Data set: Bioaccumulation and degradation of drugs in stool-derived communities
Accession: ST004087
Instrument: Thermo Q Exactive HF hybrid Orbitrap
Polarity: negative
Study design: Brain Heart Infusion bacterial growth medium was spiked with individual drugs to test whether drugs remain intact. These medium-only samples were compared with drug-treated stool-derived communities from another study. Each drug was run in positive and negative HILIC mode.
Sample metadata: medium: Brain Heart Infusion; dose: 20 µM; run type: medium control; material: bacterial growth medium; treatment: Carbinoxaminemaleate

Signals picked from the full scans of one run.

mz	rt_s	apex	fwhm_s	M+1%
289.141	132	3.5e5	2	-
352.128	132	3.5e5	3	-
125.872	132	3.3e5	3	-
292.096	132	3.1e5	1	-
157.862	132	2.9e5	5	-
505.194	132	2.8e5	3	-
172.842	132	2.8e5	5	-
413.204	132	2.7e5	7	-
315.156	132	2.7e5	3	-
333.130	132	2.6e5	3	-
261.046	132	2.6e5	1	-
320.125	132	2.4e5	3	-
301.070	132	2.4e5	4	-
382.193	132	2.3e5	2	-
226.108	132	2.2e5	2	-
285.146	132	2.2e5	3	-
498.257	132	1.9e5	3	-
285.000	132	1.9e5	7	-
185.031	132	1.9e5	4	-
353.112	132	1.8e5	3	-
241.083	132	1.8e5	3	-
360.178	132	1.7e5	9	-
172.061	132	1.7e5	6	-
203.799	132	1.7e5	5	-
362.130	132	1.7e5	3	-
246.044	132	1.7e5	5	-
323.125	132	1.6e5	3	-
308.102	132	1.5e5	4	-
462.213	132	1.4e5	2	-
80.974	133	1.5e6	2	-
402.119	133	1.4e6	2	-
177.040	133	1.0e6	3	-
427.220	133	1.0e6	2	-
463.197	133	8.1e5	3	-
92.927	133	7.0e5	5	-
166.017	133	6.5e5	2	-
210.931	133	6.4e5	3	-
159.845	133	5.7e5	4	-
227.032	133	5.0e5	2	-
132.946	133	4.8e5	4	-
234.044	133	4.6e5	2	-
116.017	133	4.5e5	2	-
407.113	133	4.4e5	2	-
127.025	133	3.8e5	2	-
465.194	133	3.4e5	2	-
269.037	133	3.1e5	3	-
268.088	133	3.0e5	3	-
322.111	133	2.7e5	2	-
255.035	133	2.6e5	2	-
451.140	133	2.5e5	2	-
348.193	133	2.5e5	4	-
359.146	133	2.4e5	3	-
551.284	133	2.1e5	2	-
199.799	133	2.1e5	4	-
256.130	133	2.0e5	2	-
83.529	133	2.0e5	3	-
594.290	133	2.0e5	3	-
74.535	133	2.0e5	3	-
301.140	133	1.9e5	3	-
286.912	133	1.9e5	3	-
66.284	133	1.7e5	3	-
74.536	133	1.6e5	3	-
369.106	133	1.5e5	4	-
208.934	133	1.5e6	3	-
564.260	133	1.4e6	3	37
153.868	133	1.3e6	5	-
687.421	133	9.4e5	3	33
155.865	133	8.8e5	4	-
183.015	133	5.1e5	3	-
70.945	133	5.0e5	4	-
482.299	133	4.7e5	2	-
230.153	133	4.0e5	3	-
72.942	133	3.9e5	3	-
140.975	133	3.5e5	3	-
270.146	133	3.4e5	2	-
319.094	133	2.7e5	5	-
274.141	133	2.6e5	3	-
384.169	133	2.2e5	3	-
302.560	133	2.1e5	3	-
135.894	133	2.0e5	3	-
83.530	133	1.8e5	2	-
233.060	133	1.6e5	4	-
132.071	133	1.6e5	2	-
168.836	133	1.4e5	4	-
336.170	134	1.6e6	5	16
417.218	134	8.6e5	3	-
453.195	134	7.9e5	3	-
290.139	134	5.9e5	3	-
372.144	134	5.6e5	2	-
136.891	134	5.2e5	4	-
185.165	134	3.7e5	3	-
328.113	134	3.7e5	2	-
264.099	134	3.3e5	3	-
285.076	134	3.1e5	3	-
261.055	134	2.9e5	4	-
219.008	134	2.9e5	2	-
407.207	134	2.1e5	5	-
78.958	134	1.7e5	3	-
320.135	134	1.6e5	4	-
82.971	134	1.2e6	2	-
368.102	134	5.9e5	3	-
332.126	134	4.5e5	3	-
327.135	134	4.0e5	3	-
292.136	134	3.0e5	2	-
363.112	134	2.4e5	2	-
374.140	134	1.8e5	3	-
315.075	134	1.5e5	2	-
142.972	135	4.4e5	3	-
87.972	135	2.8e5	3	-
195.976	135	2.8e5	3	-
193.979	135	2.5e5	3	-
139.998	135	1.7e5	3	-
329.127	135	1.1e6	3	18
227.069	135	6.2e5	2	-
174.946	135	4.0e5	3	-
279.099	135	3.0e5	3	-
154.849	135	2.9e5	2	-
183.082	135	2.7e5	4	-
231.044	135	1.3e5	5	-
146.045	135	1.3e5	3	-
108.901	135	1.5e6	2	-
200.067	135	1.1e6	2	-
221.024	135	8.5e5	2	-
328.094	135	7.6e5	2	-
217.030	135	7.4e5	5	-
170.056	135	5.8e5	2	-
429.182	135	5.6e5	5	-
373.177	135	5.0e5	2	-
215.082	135	4.2e5	2	-
228.037	135	3.7e5	2	-
425.193	135	3.4e5	2	-
212.056	135	2.8e5	4	-
170.833	135	2.3e5	4	-
237.018	135	2.1e5	2	-
415.202	135	2.1e5	4	-
364.184	135	2.1e5	2	-
285.157	135	1.6e5	2	-
134.943	135	1.4e5	3	-
241.119	135	1.4e5	2	-
286.141	136	1.6e6	2	-
190.018	136	1.5e6	2	-
405.155	136	1.4e6	2	21
182.031	136	1.2e6	5	-
369.178	136	1.2e6	2	17
245.114	136	1.0e6	2	-
370.154	136	8.2e5	2	-
299.101	136	8.1e5	2	-
488.262	136	7.6e5	2	-
362.185	136	6.2e5	2	-
334.178	136	6.0e5	2	-
527.192	136	6.0e5	2	-
247.049	136	5.8e5	1	-
231.098	136	5.6e5	5	-
423.181	136	5.3e5	2	-
152.002	136	5.1e5	2	-
254.067	136	4.2e5	2	-
221.033	136	4.1e5	2	-
132.867	136	4.0e5	6	-
322.118	136	3.9e5	2	-
320.102	136	3.9e5	2	-
164.002	136	3.7e5	2	-
449.181	136	3.7e5	2	-
257.114	136	3.5e5	2	-
125.872	136	3.5e5	1	-
309.109	136	3.5e5	2	-
483.246	136	3.3e5	5	-
495.205	136	3.2e5	2	-
462.246	136	2.8e5	2	-
491.215	136	2.8e5	2	-
134.864	136	2.6e5	6	-
386.157	136	2.4e5	2	-
328.151	136	2.3e5	2	-
245.078	136	2.2e5	2	-
247.039	136	1.9e5	2	-
275.125	136	1.4e5	2	-
105.018	136	1.4e5	5	-
479.265	136	1.4e5	2	-
373.188	136	1.4e5	3	-
139.025	136	1.3e5	3	-
117.018	136	1.4e6	14	-
252.057	136	9.8e5	2	-
366.180	136	8.4e5	3	-
215.067	136	6.4e5	2	-
231.931	136	4.6e5	1	-
316.151	136	4.3e5	5	-
115.039	136	2.6e5	4	-
112.040	136	2.5e5	2	-
88.003	136	1.6e5	4	-
400.164	136	1.5e5	2	-
118.930	137	1.6e6	2	-
314.209	137	1.0e6	2	21
68.995	137	6.8e5	3	-
457.163	137	4.2e5	2	-
466.231	137	4.0e5	2	-
252.112	137	2.0e5	2	-
192.066	137	1.9e5	4	-
208.086	137	1.4e5	2	-
216.135	137	3.7e5	2	-
95.807	137	2.6e5	2	-
95.809	137	1.9e5	2	-
222.088	137	1.8e5	2	-
467.191	137	1.3e6	2	26
406.118	137	1.1e6	2	-
445.129	137	1.0e6	2	-
238.004	137	1.0e6	2	-
184.072	137	7.2e5	4	-
241.038	137	4.9e5	2	-
360.977	137	4.7e5	2	-
120.927	137	4.6e5	3	-
208.114	137	4.1e5	2	-
240.001	137	3.7e5	2	-
210.077	137	3.6e5	2	-
405.927	137	3.4e5	2	-
196.072	137	3.1e5	4	-
249.088	137	2.7e5	2	-
236.104	137	2.7e5	2	-
310.002	137	2.5e5	2	-
321.966	137	2.3e5	2	-
362.974	137	1.9e5	2	-
204.079	137	1.7e5	2	-
444.938	137	1.6e5	2	-
72.008	137	1.3e5	2	-
417.226	138	1.1e6	2	20
454.967	138	6.1e5	2	-
551.320	138	4.4e5	5	29
165.068	138	4.3e5	2	-
288.084	138	4.2e5	2	-
238.131	138	3.8e5	2	-
451.068	138	3.7e5	2	-
410.170	138	3.6e5	4	-
535.030	138	3.5e5	2	-
543.190	138	3.1e5	2	-
325.000	138	3.0e5	2	-
62.008	138	2.5e5	2	-
62.009	138	2.5e5	2	-
551.153	138	2.3e5	2	-
292.075	138	2.0e5	2	-
407.925	138	1.7e5	2	-
489.889	138	1.6e5	2	-
291.146	138	1.2e6	3	21
499.918	138	8.2e5	2	14
242.078	138	4.6e5	3	-
583.879	138	3.5e5	2	-
342.178	138	2.7e5	2	-
538.928	138	2.3e5	2	-
288.851	138	2.0e5	5	-
388.184	138	1.4e5	3	-
375.108	138	1.3e5	2	-
144.045	138	1.3e5	5	-
397.246	139	7.2e5	5	24
337.152	139	4.1e5	2	-
333.122	139	2.3e5	2	-
372.813	139	2.1e5	4	-
211.062	139	1.9e5	2	-
384.154	139	1.7e5	3	-
257.068	139	1.5e5	3	-
392.195	139	1.4e5	3	-
291.099	139	1.1e6	2	15
363.179	139	1.0e6	3	-
548.767	139	8.6e5	3	12
425.205	139	5.2e5	3	25
409.184	139	5.2e5	3	22
298.010	139	4.8e5	2	-
632.728	139	4.5e5	3	-
431.230	139	4.5e5	3	25
466.803	139	4.2e5	3	-
300.135	139	2.4e5	3	-
153.032	139	2.0e5	2	-
454.776	139	1.9e5	4	-
634.727	139	1.5e5	3	-
345.086	139	1.4e5	3	-
456.774	139	1.4e5	3	-
540.736	139	1.3e5	3	-
464.805	139	1.3e6	3	-
299.138	139	1.1e6	2	-
247.112	139	7.8e5	2	-
197.066	139	7.0e5	5	-
381.972	139	6.1e5	2	-
465.933	139	3.2e5	2	-
164.035	139	2.9e5	4	-
549.895	139	2.7e5	2	-
633.856	139	2.4e5	2	-
716.690	139	2.0e5	2	-
262.128	139	2.0e5	2	-
131.084	139	1.8e5	3	-
282.156	139	1.7e5	3	-
717.818	139	1.6e5	2	-
279.084	139	1.6e5	2	-
211.082	139	1.5e5	4	-
383.970	139	1.3e5	2	-
151.060	140	1.5e6	5	5
200.067	140	4.8e5	3	-
370.815	140	3.8e5	4	-
224.115	140	2.9e5	2	-
170.057	140	2.9e5	3	-
439.220	140	2.5e5	3	-
176.092	140	2.0e5	3	-
538.738	140	1.5e5	3	-
243.062	140	6.5e5	2	-
429.218	140	5.1e5	3	19
468.148	140	2.4e5	3	-
310.151	141	1.1e6	3	13
318.158	141	1.1e6	2	-
311.102	141	1.0e6	3	13
293.151	141	6.8e5	4	17
332.165	141	5.0e5	3	13
364.163	141	3.6e5	2	-
395.063	141	1.9e5	3	-
196.947	141	1.7e5	5	-
141.066	141	1.4e5	2	-
333.178	141	4.2e5	2	-
287.173	141	4.1e5	2	-
237.099	141	3.2e5	2	-
498.203	141	1.5e5	2	-
185.045	142	4.2e5	2	-
172.097	142	1.3e5	17	-
344.219	142	1.6e6	5	19
330.204	142	1.5e6	4	20
357.215	142	6.0e5	3	-
210.124	142	3.7e5	3	-
362.176	142	3.3e5	3	-
194.012	142	2.4e5	2	-
263.117	142	2.3e5	2	-
228.137	142	2.0e5	3	-
389.195	142	2.0e5	3	-
323.149	142	1.7e5	2	-
123.056	142	1.5e5	2	-
421.222	142	1.5e5	2	-
279.099	142	1.4e5	2	-
428.251	142	1.3e5	3	-
260.071	142	1.3e5	3	-
161.045	142	1.5e6	3	13
265.989	142	1.4e6	2	-
113.024	142	1.4e6	3	6
527.248	142	1.1e6	2	27
361.107	142	7.6e5	3	18
229.083	142	6.3e5	2	-
360.131	142	6.1e5	3	-
336.170	142	5.9e5	2	-
210.088	142	5.6e5	2	-
201.088	142	5.3e5	2	-
364.188	142	5.0e5	3	18
480.257	142	4.8e5	2	29
406.104	142	4.6e5	3	18
360.099	142	4.6e5	2	-
348.160	142	4.6e5	3	22
448.230	142	4.6e5	3	-
401.241	142	4.4e5	2	-
61.987	142	4.4e5	3	-
267.986	142	4.3e5	2	-
272.125	142	3.9e5	2	-
491.194	142	3.3e5	2	29
128.071	142	3.3e5	5	-
172.061	142	3.2e5	2	-
284.071	142	3.1e5	2	-
334.177	142	2.9e5	2	-
389.183	142	2.6e5	2	-
274.023	142	2.4e5	3	-
180.899	142	2.4e5	2	-
500.225	142	2.3e5	2	-
385.246	142	2.3e5	2	-
399.189	142	2.0e5	3	-
461.241	142	2.0e5	2	-
317.021	142	1.9e5	2	-
454.267	142	1.8e5	3	-
170.870	142	1.7e5	2	-
286.141	142	1.7e5	3	-
338.167	142	1.7e5	3	-
218.103	142	1.6e5	2	-
415.256	142	1.6e5	2	-
94.980	142	1.6e5	3	-
231.992	142	1.6e5	2	-
289.141	142	1.6e5	3	-
240.099	142	1.5e5	2	-
359.979	142	1.4e5	5	-
346.162	142	1.4e5	2	-
266.088	143	1.1e6	2	-
71.013	143	8.7e5	4	-
256.059	143	7.8e5	2	-
545.283	143	7.6e5	3	22
254.067	143	7.5e5	2	17
189.040	143	5.6e5	2	-
350.172	143	4.9e5	2	-
366.046	143	4.6e5	2	-
377.194	143	4.1e5	2	-
354.126	143	3.9e5	2	-
220.082	143	3.4e5	2	-
537.305	143	3.2e5	3	-
275.089	143	3.1e5	3	-
427.256	143	2.7e5	3	-
311.108	143	2.6e5	1	-
258.056	143	2.5e5	2	-
94.994	143	2.4e5	4	-
352.164	143	2.2e5	2	-
615.315	143	2.2e5	2	-
149.045	143	2.1e5	4	-
235.072	143	2.0e5	2	-
147.066	143	2.0e5	7	-
74.024	143	1.9e5	3	-
231.098	143	1.8e5	3	-
